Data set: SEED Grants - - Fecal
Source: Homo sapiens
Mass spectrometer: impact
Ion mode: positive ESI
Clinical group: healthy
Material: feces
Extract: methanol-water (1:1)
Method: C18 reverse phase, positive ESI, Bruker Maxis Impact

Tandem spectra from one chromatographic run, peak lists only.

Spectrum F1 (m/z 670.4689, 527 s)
{"msms": [[117.092, 1], [670.469, 100]]}

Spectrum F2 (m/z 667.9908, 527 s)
{"msms": [[117.093, 86], [157.106, 44], [175.137, 62], [186.124, 33], [233.176, 53], [283.269, 100], [309.284, 85], [389.257, 70], [447.305, 54], [505.346, 61], [563.383, 74], [621.429, 37], [665.458, 42], [666.443, 32]]}

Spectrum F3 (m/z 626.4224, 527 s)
{"msms": [[479.001, 3], [540.011, 3], [541.016, 7], [559.030, 3], [603.416, 6], [603.919, 3], [604.435, 3], [622.038, 6], [623.042, 97], [623.400, 3], [623.445, 3], [624.047, 23], [624.414, 3], [626.423, 100]]}

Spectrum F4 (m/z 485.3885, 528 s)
{"msms": [[482.411, 3], [482.568, 5], [483.366, 5], [485.389, 100]]}

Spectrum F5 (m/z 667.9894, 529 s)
{"msms": [[117.093, 88], [175.136, 100], [186.126, 47], [233.179, 32], [283.269, 73], [309.286, 68], [331.216, 29], [371.248, 34], [389.258, 88], [447.300, 63], [505.346, 45], [563.383, 56], [621.426, 60], [665.460, 42]]}

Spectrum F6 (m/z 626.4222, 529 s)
{"msms": [[456.997, 2], [477.009, 3], [541.018, 7], [542.027, 4], [559.029, 5], [603.420, 9], [603.920, 5], [622.039, 4], [623.043, 95], [623.402, 6], [624.045, 18], [624.443, 3], [624.482, 2], [626.424, 100]]}

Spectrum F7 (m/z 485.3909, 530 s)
{"msms": [[483.346, 4], [485.390, 100]]}

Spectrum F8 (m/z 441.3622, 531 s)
{"msms": [[425.349, 3], [438.351, 8], [439.360, 8], [441.363, 100]]}

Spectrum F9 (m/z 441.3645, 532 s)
{"msms": [[121.102, 15], [135.120, 20], [147.117, 19], [149.100, 16], [149.128, 14], [191.182, 17], [203.183, 13], [269.239, 17], [287.243, 40], [438.351, 100], [439.358, 69]]}

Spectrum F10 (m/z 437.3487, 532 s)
{"msms": [[184.892, 6], [233.190, 5], [287.236, 4], [419.337, 4], [437.349, 100]]}

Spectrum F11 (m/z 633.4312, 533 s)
{"msms": [[101.063, 4], [158.965, 3], [226.954, 9], [608.384, 2], [630.446, 4], [631.433, 13], [633.430, 100]]}

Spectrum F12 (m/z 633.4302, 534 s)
{"msms": [[101.060, 2], [158.966, 4], [226.952, 9], [390.859, 3], [447.312, 2], [608.048, 2], [608.392, 2], [608.739, 2], [630.424, 4], [631.427, 14], [633.431, 100]]}

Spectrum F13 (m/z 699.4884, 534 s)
{"msms": [[226.956, 5], [261.116, 3], [459.337, 4], [460.340, 2], [669.455, 2], [670.472, 2], [670.959, 2], [696.113, 2], [696.448, 6], [696.787, 6], [697.113, 3], [697.470, 9], [697.974, 3], [699.491, 100]]}

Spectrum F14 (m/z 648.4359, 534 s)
{"msms": [[337.109, 50], [338.113, 6], [490.821, 5], [603.911, 4], [622.741, 4], [623.056, 5], [623.410, 4], [645.431, 9], [645.503, 26], [645.954, 5], [646.416, 6], [646.458, 6], [646.505, 8], [648.437, 100]]}

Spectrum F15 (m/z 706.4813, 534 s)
{"msms": [[226.954, 10], [365.145, 21], [661.965, 6], [669.468, 6], [669.968, 9], [670.465, 25], [670.962, 13], [671.463, 7], [703.395, 8], [703.511, 40], [704.394, 7], [704.460, 10], [704.515, 26], [706.479, 100]]}

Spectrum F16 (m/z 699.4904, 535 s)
{"msms": [[117.093, 1], [175.136, 1], [226.957, 1], [349.187, 1], [459.325, 2], [669.464, 1], [670.467, 1], [696.105, 1], [696.454, 3], [696.782, 1], [696.967, 1], [697.469, 2], [697.980, 2], [699.489, 100]]}

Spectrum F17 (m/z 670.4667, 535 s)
{"msms": [[283.267, 2], [619.428, 4], [622.739, 2], [633.438, 3], [652.415, 2], [667.091, 6], [667.378, 2], [667.440, 6], [667.510, 4], [667.758, 2], [668.105, 2], [668.456, 5], [668.966, 2], [670.467, 100]]}

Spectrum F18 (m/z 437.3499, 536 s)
{"msms": [[109.103, 8], [121.103, 6], [135.118, 15], [149.097, 17], [149.136, 7], [161.136, 6], [177.162, 6], [191.183, 9], [233.191, 7], [287.240, 19], [423.365, 15], [437.346, 100]]}

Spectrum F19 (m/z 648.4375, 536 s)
{"msms": [[337.110, 63], [338.112, 8], [348.916, 5], [466.869, 5], [622.729, 9], [623.068, 6], [645.393, 9], [645.448, 18], [645.495, 26], [645.922, 6], [646.437, 8], [646.516, 11], [648.437, 100]]}

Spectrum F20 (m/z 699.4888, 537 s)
{"msms": [[117.093, 1], [157.107, 1], [175.135, 1], [226.955, 1], [313.204, 1], [349.192, 1], [447.298, 1], [696.447, 1], [697.474, 1], [699.490, 100]]}

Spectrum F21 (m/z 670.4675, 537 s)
{"msms": [[143.108, 4], [622.727, 3], [666.758, 5], [667.096, 7], [667.402, 6], [667.434, 8], [667.478, 7], [667.529, 4], [667.776, 4], [667.963, 4], [668.430, 5], [668.485, 5], [668.962, 6], [670.467, 100]]}

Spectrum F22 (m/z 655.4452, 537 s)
{"msms": [[337.112, 5], [338.113, 4], [619.434, 3], [632.445, 5], [632.946, 4], [633.441, 2], [652.081, 6], [652.426, 11], [652.753, 7], [653.087, 4], [653.448, 9], [653.757, 2], [653.942, 3], [655.444, 100]]}

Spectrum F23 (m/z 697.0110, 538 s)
{"msms": [[117.091, 88], [157.105, 56], [175.137, 93], [311.304, 54], [389.254, 65], [447.305, 70], [505.344, 100], [563.387, 49], [564.388, 49], [621.412, 44], [693.453, 67], [693.486, 73], [694.464, 66], [695.457, 85]]}

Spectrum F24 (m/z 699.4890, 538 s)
{"msms": [[117.092, 1], [389.258, 1], [447.298, 1], [699.489, 100]]}

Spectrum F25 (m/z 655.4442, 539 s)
{"msms": [[305.161, 1], [337.109, 3], [338.114, 5], [339.118, 1], [520.794, 1], [632.442, 6], [632.945, 5], [633.441, 2], [652.082, 1], [652.424, 6], [652.749, 4], [652.944, 2], [653.444, 6], [655.443, 100]]}

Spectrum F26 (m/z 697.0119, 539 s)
{"msms": [[117.092, 100], [157.105, 35], [175.136, 70], [186.128, 39], [331.216, 37], [389.257, 69], [447.297, 75], [505.341, 55], [563.383, 44], [621.438, 32], [679.476, 49], [693.467, 39], [694.468, 30], [695.470, 35]]}

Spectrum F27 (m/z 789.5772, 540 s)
{"msms": [[184.076, 5], [357.286, 2], [358.289, 2], [359.291, 1], [397.277, 3], [398.289, 1], [415.287, 4], [416.293, 1], [769.719, 1], [786.508, 1], [786.602, 1], [787.516, 1], [787.573, 2], [789.577, 100]]}

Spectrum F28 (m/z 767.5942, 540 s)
{"msms": [[215.183, 2], [221.158, 2], [226.954, 2], [247.175, 2], [261.188, 2], [321.264, 2], [339.273, 7], [340.277, 2], [357.284, 100], [358.287, 31], [359.291, 3], [699.491, 3], [699.991, 4], [713.561, 4]]}

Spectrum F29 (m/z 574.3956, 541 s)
{"msms": [[261.115, 5], [337.110, 8], [571.425, 41], [572.430, 18], [574.397, 100]]}

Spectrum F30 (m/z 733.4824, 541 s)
{"msms": [[184.076, 2], [699.366, 3], [699.490, 100], [699.826, 2], [699.992, 78], [700.491, 37], [700.997, 12], [701.501, 3], [707.476, 5], [707.977, 4], [730.452, 2], [730.989, 2], [731.474, 5], [731.543, 7]]}

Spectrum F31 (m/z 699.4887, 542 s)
{"msms": [[117.093, 1], [389.255, 1], [447.299, 1], [505.342, 1], [699.489, 100]]}

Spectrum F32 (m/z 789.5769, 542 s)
{"msms": [[184.075, 4], [226.951, 1], [337.117, 1], [357.281, 1], [358.293, 1], [397.281, 2], [398.283, 1], [415.289, 3], [416.286, 1], [580.795, 1], [786.604, 2], [787.536, 1], [787.572, 1], [789.578, 100]]}

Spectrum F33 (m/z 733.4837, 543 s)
{"msms": [[184.077, 5], [357.287, 8], [698.496, 3], [699.490, 100], [699.992, 83], [700.495, 38], [700.990, 10], [701.489, 2], [707.473, 4], [707.962, 2], [730.472, 4], [731.463, 4], [731.540, 8], [733.493, 4]]}

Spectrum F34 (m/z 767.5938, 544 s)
{"msms": [[193.122, 3], [195.142, 3], [215.183, 3], [226.953, 3], [247.175, 3], [321.266, 3], [339.275, 10], [357.285, 100], [358.289, 28], [359.288, 4], [699.493, 5], [699.996, 3], [764.518, 3], [765.517, 3]]}

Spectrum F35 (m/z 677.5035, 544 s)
{"msms": [[87.048, 13], [117.093, 20], [216.932, 14], [337.109, 43], [338.111, 14], [365.140, 100], [366.155, 17], [632.946, 16], [642.416, 13], [674.441, 46], [674.495, 48], [675.380, 14], [675.445, 51], [675.510, 40]]}

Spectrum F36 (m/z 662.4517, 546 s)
{"msms": [[101.059, 2], [283.269, 5], [309.282, 3], [320.866, 2], [337.116, 2], [460.820, 2], [599.431, 2], [658.939, 5], [659.431, 4], [659.521, 4], [659.962, 2], [660.461, 3], [660.524, 2], [662.450, 100]]}

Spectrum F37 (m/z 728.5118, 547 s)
{"msms": [[337.110, 1], [357.286, 1], [600.450, 1], [698.488, 2], [698.984, 1], [699.484, 2], [699.999, 1], [724.466, 1], [724.981, 16], [725.485, 11], [725.576, 2], [725.986, 4], [726.492, 2], [728.511, 100]]}

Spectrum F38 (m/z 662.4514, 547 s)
{"msms": [[158.964, 2], [252.878, 2], [283.266, 3], [309.285, 4], [337.108, 2], [599.438, 4], [658.943, 11], [659.439, 10], [659.516, 7], [659.937, 3], [660.513, 5], [662.452, 100]]}

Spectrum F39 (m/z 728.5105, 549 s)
{"msms": [[117.092, 1], [447.302, 1], [563.380, 1], [679.471, 1], [724.476, 1], [724.982, 4], [725.485, 4], [725.981, 1], [726.489, 1], [728.511, 100]]}

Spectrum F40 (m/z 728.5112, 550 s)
{"msms": [[117.093, 1], [175.135, 1], [389.256, 1], [447.303, 1], [505.348, 1], [679.468, 1], [724.982, 2], [725.482, 2], [725.986, 1], [728.511, 100]]}

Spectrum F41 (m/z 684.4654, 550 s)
{"msms": [[563.380, 1], [648.459, 1], [661.461, 3], [661.956, 2], [662.461, 1], [680.451, 1], [680.949, 8], [681.377, 1], [681.453, 6], [681.958, 2], [682.466, 2], [682.512, 1], [682.965, 1], [684.465, 100]]}

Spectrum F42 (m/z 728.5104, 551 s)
{"msms": [[117.093, 1], [175.134, 1], [389.257, 1], [447.298, 1], [505.343, 1], [563.384, 1], [724.979, 1], [725.482, 1], [728.510, 100]]}

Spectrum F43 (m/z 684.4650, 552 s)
{"msms": [[87.046, 1], [203.134, 1], [648.447, 1], [648.941, 1], [661.458, 4], [661.962, 2], [662.963, 1], [679.472, 1], [680.458, 1], [680.953, 12], [681.456, 8], [681.542, 1], [681.959, 2], [684.464, 100]]}

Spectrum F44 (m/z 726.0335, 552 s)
{"msms": [[117.093, 28], [157.125, 14], [175.135, 33], [186.126, 20], [233.179, 15], [389.258, 33], [447.300, 29], [505.343, 32], [563.385, 27], [621.427, 24], [679.469, 14], [723.404, 25], [724.411, 17], [724.480, 100]]}

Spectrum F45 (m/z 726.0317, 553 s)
{"msms": [[117.093, 43], [157.106, 25], [175.135, 28], [186.127, 26], [313.202, 22], [331.213, 21], [389.256, 31], [447.299, 54], [505.343, 47], [563.386, 45], [621.428, 24], [679.470, 28], [723.394, 22], [724.476, 100]]}

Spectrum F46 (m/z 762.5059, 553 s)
{"msms": [[184.076, 23], [216.924, 3], [226.953, 3], [728.416, 4], [728.510, 100], [729.012, 86], [729.430, 2], [729.515, 45], [730.015, 17], [730.516, 3], [737.500, 3], [759.509, 2], [759.568, 3], [760.585, 4]]}

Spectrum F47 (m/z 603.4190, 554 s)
{"msms": [[265.965, 5], [362.857, 4], [600.395, 4], [600.454, 7], [600.915, 4], [601.370, 4], [601.413, 12], [601.464, 7], [603.419, 100]]}

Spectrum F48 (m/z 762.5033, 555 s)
{"msms": [[86.099, 2], [184.075, 23], [185.081, 3], [226.955, 3], [727.504, 5], [728.011, 3], [728.511, 100], [729.013, 86], [729.512, 46], [730.015, 18], [730.516, 6], [759.565, 5], [760.532, 2], [760.584, 3]]}

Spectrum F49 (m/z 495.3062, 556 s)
{"msms": [[90.977, 9], [158.966, 15], [226.953, 13], [240.918, 2], [382.846, 3], [400.854, 2], [492.560, 3], [493.338, 8], [493.673, 4], [495.306, 100]]}

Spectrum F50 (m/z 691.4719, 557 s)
{"msms": [[101.062, 4], [216.928, 3], [226.955, 6], [309.281, 6], [658.435, 5], [687.963, 3], [688.126, 2], [688.459, 4], [688.788, 7], [689.126, 6], [689.476, 8], [689.783, 3], [689.966, 3], [691.473, 100]]}

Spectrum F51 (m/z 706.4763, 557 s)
{"msms": [[117.092, 4], [158.967, 4], [226.954, 24], [365.140, 6], [390.868, 4], [661.463, 5], [702.972, 7], [703.141, 4], [703.473, 7], [703.539, 10], [703.800, 4], [704.460, 4], [704.554, 4], [706.477, 100]]}

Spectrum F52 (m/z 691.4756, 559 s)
{"msms": [[101.059, 3], [216.924, 3], [226.952, 6], [309.281, 4], [687.943, 2], [688.123, 2], [688.452, 5], [688.790, 3], [689.131, 3], [689.478, 7], [689.532, 11], [689.971, 3], [691.471, 100]]}

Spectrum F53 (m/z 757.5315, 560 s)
{"msms": [[117.092, 1], [184.077, 3], [226.956, 1], [389.255, 1], [447.300, 1], [727.496, 1], [728.008, 1], [728.511, 2], [729.013, 1], [753.991, 1], [754.521, 2], [755.004, 1], [755.542, 1], [757.531, 100]]}

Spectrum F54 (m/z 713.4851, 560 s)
{"msms": [[90.981, 1], [389.249, 1], [398.880, 1], [490.819, 1], [563.390, 1], [621.434, 1], [690.485, 2], [690.989, 3], [691.490, 2], [709.970, 2], [710.474, 2], [711.463, 1], [711.551, 1], [713.486, 100]]}

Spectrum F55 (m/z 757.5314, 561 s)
{"msms": [[117.093, 1], [184.075, 2], [447.301, 1], [505.340, 1], [621.420, 1], [753.993, 1], [754.509, 1], [755.556, 1], [757.531, 100]]}

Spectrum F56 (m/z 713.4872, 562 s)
{"msms": [[87.046, 1], [117.094, 1], [157.122, 1], [412.293, 1], [505.341, 1], [690.481, 4], [690.986, 2], [691.484, 1], [691.987, 1], [692.490, 1], [709.979, 1], [710.498, 1], [711.543, 1], [713.485, 100]]}

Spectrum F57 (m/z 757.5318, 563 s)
{"msms": [[117.092, 1], [184.076, 1], [389.258, 1], [447.298, 1], [505.343, 1], [563.386, 1], [621.426, 1], [757.532, 100]]}

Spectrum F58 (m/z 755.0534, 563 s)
{"msms": [[117.093, 78], [157.106, 35], [157.125, 40], [175.136, 53], [186.129, 48], [233.178, 39], [389.254, 76], [447.300, 73], [505.340, 70], [563.385, 100], [621.429, 44], [679.467, 46], [737.522, 44], [751.528, 40]]}

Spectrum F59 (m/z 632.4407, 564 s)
{"msms": [[158.966, 14], [226.955, 28], [362.930, 2], [390.855, 3], [422.831, 3], [629.412, 3], [629.507, 6], [630.095, 5], [630.428, 6], [630.509, 2], [632.440, 100]]}

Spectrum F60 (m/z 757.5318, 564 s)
{"msms": [[117.093, 1], [389.258, 1], [447.300, 1], [505.344, 1], [563.386, 1], [621.430, 1], [757.532, 100]]}

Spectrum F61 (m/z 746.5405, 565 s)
{"msms": [[117.093, 80], [157.107, 48], [175.136, 54], [186.126, 27], [233.178, 31], [313.203, 34], [331.215, 37], [389.258, 82], [447.302, 100], [505.342, 70], [563.386, 60], [621.432, 58], [679.471, 56], [737.515, 36]]}

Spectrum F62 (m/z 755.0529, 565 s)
{"msms": [[117.093, 73], [157.106, 54], [175.136, 56], [186.126, 68], [233.176, 48], [389.259, 92], [447.300, 100], [448.302, 34], [505.343, 84], [563.385, 73], [621.428, 67], [679.472, 62], [737.514, 53], [751.527, 32]]}

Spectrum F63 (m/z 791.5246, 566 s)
{"msms": [[184.074, 2], [226.959, 1], [756.518, 3], [757.034, 2], [757.396, 2], [757.531, 100], [757.899, 2], [758.034, 90], [758.535, 47], [759.037, 16], [759.541, 4], [760.037, 1], [765.529, 2], [789.593, 2]]}

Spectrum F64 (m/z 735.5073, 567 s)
{"msms": [[87.045, 2], [99.082, 3], [108.086, 5], [115.076, 3], [117.092, 5], [157.122, 3], [175.134, 10], [184.073, 4], [226.954, 5], [367.269, 3], [732.516, 5], [733.461, 4], [733.525, 5], [735.501, 100]]}

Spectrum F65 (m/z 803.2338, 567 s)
{"msms": [[226.957, 5], [409.274, 5], [438.298, 5], [496.341, 3], [525.358, 3], [554.378, 2], [583.908, 2], [757.527, 5], [758.029, 6], [758.548, 2], [795.549, 2], [799.598, 5], [801.537, 5], [803.237, 100]]}

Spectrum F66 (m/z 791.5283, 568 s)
{"msms": [[365.147, 2], [756.522, 6], [757.025, 3], [757.365, 2], [757.533, 100], [758.035, 81], [758.535, 42], [759.039, 16], [759.541, 4], [760.043, 1], [787.552, 2], [788.061, 2], [788.559, 1], [789.575, 2]]}

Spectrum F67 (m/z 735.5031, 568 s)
{"msms": [[108.088, 4], [117.092, 2], [157.123, 4], [175.134, 5], [226.954, 7], [732.510, 4], [733.474, 4], [733.541, 5], [735.501, 100]]}

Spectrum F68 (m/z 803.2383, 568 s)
{"msms": [[158.966, 3], [226.957, 4], [447.292, 2], [467.317, 2], [583.392, 2], [641.936, 2], [736.547, 2], [757.546, 5], [758.036, 4], [758.531, 3], [799.599, 3], [801.538, 3], [801.619, 3], [803.236, 100]]}

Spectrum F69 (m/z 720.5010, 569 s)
{"msms": [[101.061, 3], [226.953, 5], [243.944, 2], [490.815, 4], [540.790, 3], [558.802, 3], [717.443, 4], [717.507, 4], [717.559, 9], [717.820, 5], [717.951, 3], [718.457, 3], [718.572, 4], [720.494, 100]]}

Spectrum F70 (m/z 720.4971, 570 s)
{"msms": [[158.966, 3], [226.957, 8], [308.912, 4], [330.896, 2], [348.906, 3], [490.823, 5], [540.795, 3], [558.805, 4], [717.461, 3], [717.552, 7], [718.510, 5], [718.956, 3], [720.493, 100]]}

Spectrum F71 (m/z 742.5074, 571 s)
{"msms": [[87.047, 2], [184.077, 1], [226.953, 1], [265.965, 1], [447.298, 2], [505.344, 1], [563.390, 2], [679.468, 1], [719.502, 3], [720.005, 2], [720.510, 2], [737.522, 1], [739.559, 1], [742.509, 100]]}

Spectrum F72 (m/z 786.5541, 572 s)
{"msms": [[184.076, 3], [233.176, 1], [447.302, 1], [505.343, 1], [756.524, 1], [757.536, 4], [758.031, 2], [783.559, 1], [783.600, 2], [783.882, 1], [784.235, 1], [784.565, 1], [784.620, 1], [786.554, 100]]}

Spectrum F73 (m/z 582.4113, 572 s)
{"msms": [[90.979, 5], [158.969, 4], [226.956, 6], [240.924, 8], [308.911, 8], [312.878, 4], [330.895, 6], [348.902, 5], [579.442, 4], [579.496, 4], [580.426, 8], [580.483, 4], [580.908, 5], [582.415, 100]]}

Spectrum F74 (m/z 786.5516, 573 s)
{"msms": [[117.093, 1], [184.075, 2], [186.126, 1], [226.955, 1], [447.301, 1], [505.341, 1], [563.387, 1], [679.470, 1], [757.529, 1], [758.031, 1], [783.551, 1], [783.604, 1], [784.611, 1], [786.553, 100]]}

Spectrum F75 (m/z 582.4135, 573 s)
{"msms": [[90.980, 8], [158.967, 8], [226.956, 8], [240.919, 5], [242.930, 5], [308.910, 8], [312.876, 6], [322.879, 6], [330.893, 18], [398.884, 7], [579.441, 8], [580.378, 8], [580.418, 8], [582.413, 100]]}

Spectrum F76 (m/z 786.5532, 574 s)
{"msms": [[117.094, 1], [175.136, 1], [184.077, 1], [186.127, 1], [389.255, 1], [447.300, 1], [505.341, 1], [563.383, 1], [621.429, 1], [679.470, 1], [786.553, 100]]}

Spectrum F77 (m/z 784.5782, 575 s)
{"msms": [[117.093, 78], [157.106, 32], [175.136, 47], [184.076, 52], [186.127, 32], [313.203, 31], [389.258, 79], [447.299, 85], [505.339, 100], [563.384, 70], [621.424, 64], [679.473, 56], [737.514, 49], [782.576, 31]]}

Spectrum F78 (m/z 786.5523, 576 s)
{"msms": [[117.091, 1], [389.256, 1], [447.300, 1], [505.341, 1], [563.385, 1], [621.425, 1], [786.553, 100]]}

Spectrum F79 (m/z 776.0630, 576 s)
{"msms": [[117.092, 93], [157.106, 42], [157.123, 29], [175.135, 62], [233.177, 32], [331.211, 30], [389.258, 79], [447.300, 100], [505.342, 81], [506.350, 33], [563.387, 79], [621.425, 51], [679.471, 54], [737.509, 58]]}

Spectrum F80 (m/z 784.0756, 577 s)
{"msms": [[117.092, 68], [157.106, 40], [175.136, 52], [186.127, 62], [233.177, 40], [313.201, 35], [389.256, 84], [447.301, 100], [505.343, 83], [563.380, 85], [564.387, 36], [621.429, 75], [679.469, 65], [737.511, 47]]}

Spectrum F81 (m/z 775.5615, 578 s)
{"msms": [[117.092, 59], [157.126, 31], [175.135, 76], [233.178, 42], [313.204, 34], [331.214, 46], [389.256, 97], [447.299, 100], [448.305, 31], [505.342, 90], [563.385, 65], [621.427, 61], [679.475, 49], [737.511, 37]]}

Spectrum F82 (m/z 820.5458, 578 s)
{"msms": [[785.544, 2], [786.053, 3], [786.553, 100], [786.907, 1], [787.054, 88], [787.432, 1], [787.556, 48], [788.057, 17], [788.558, 6], [789.058, 1], [802.907, 3], [803.229, 3], [803.569, 2]]}

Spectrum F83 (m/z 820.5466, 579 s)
{"msms": [[785.549, 4], [786.042, 4], [786.553, 100], [787.055, 91], [787.428, 1], [787.556, 52], [788.060, 15], [788.561, 3], [789.062, 2], [802.899, 3], [803.230, 2], [803.569, 2], [816.567, 1]]}

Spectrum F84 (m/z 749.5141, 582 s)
{"msms": [[158.964, 3], [226.955, 7], [701.145, 6], [728.164, 3], [746.523, 3], [747.434, 3], [747.510, 7], [748.013, 4], [749.518, 100]]}

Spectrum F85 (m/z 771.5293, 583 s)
{"msms": [[117.093, 3], [158.966, 3], [226.954, 10], [294.940, 1], [362.930, 2], [389.250, 1], [505.343, 2], [563.392, 2], [621.429, 2], [679.466, 1], [748.525, 2], [769.444, 1], [769.942, 2], [771.528, 100]]}

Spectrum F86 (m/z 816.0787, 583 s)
{"msms": [[226.955, 1], [389.258, 1], [505.341, 1], [621.430, 2], [679.476, 1], [785.549, 2], [786.553, 14], [787.058, 10], [787.552, 3], [788.056, 1], [813.981, 1], [814.474, 1], [814.552, 3], [816.076, 100]]}

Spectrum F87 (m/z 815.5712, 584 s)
{"msms": [[175.136, 1], [389.261, 1], [447.303, 1], [505.344, 1], [563.386, 1], [621.424, 1], [679.474, 1], [737.513, 1], [786.548, 4], [787.053, 2], [787.558, 1], [795.553, 1], [812.548, 1], [815.575, 100]]}

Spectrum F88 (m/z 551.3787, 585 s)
{"msms": [[90.978, 3], [158.964, 3], [218.924, 5], [240.921, 5], [551.379, 100]]}

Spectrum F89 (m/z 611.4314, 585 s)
{"msms": [[158.964, 4], [216.925, 4], [337.105, 6], [607.920, 8], [608.171, 21], [608.425, 19], [608.501, 6], [608.669, 11], [608.931, 5], [609.192, 4], [611.435, 100]]}

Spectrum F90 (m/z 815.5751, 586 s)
{"msms": [[175.135, 1], [389.258, 1], [447.299, 1], [505.341, 1], [563.385, 1], [621.428, 1], [679.473, 1], [737.508, 1], [815.575, 100]]}

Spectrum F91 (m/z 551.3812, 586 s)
{"msms": [[218.922, 2], [548.391, 1], [551.379, 100]]}
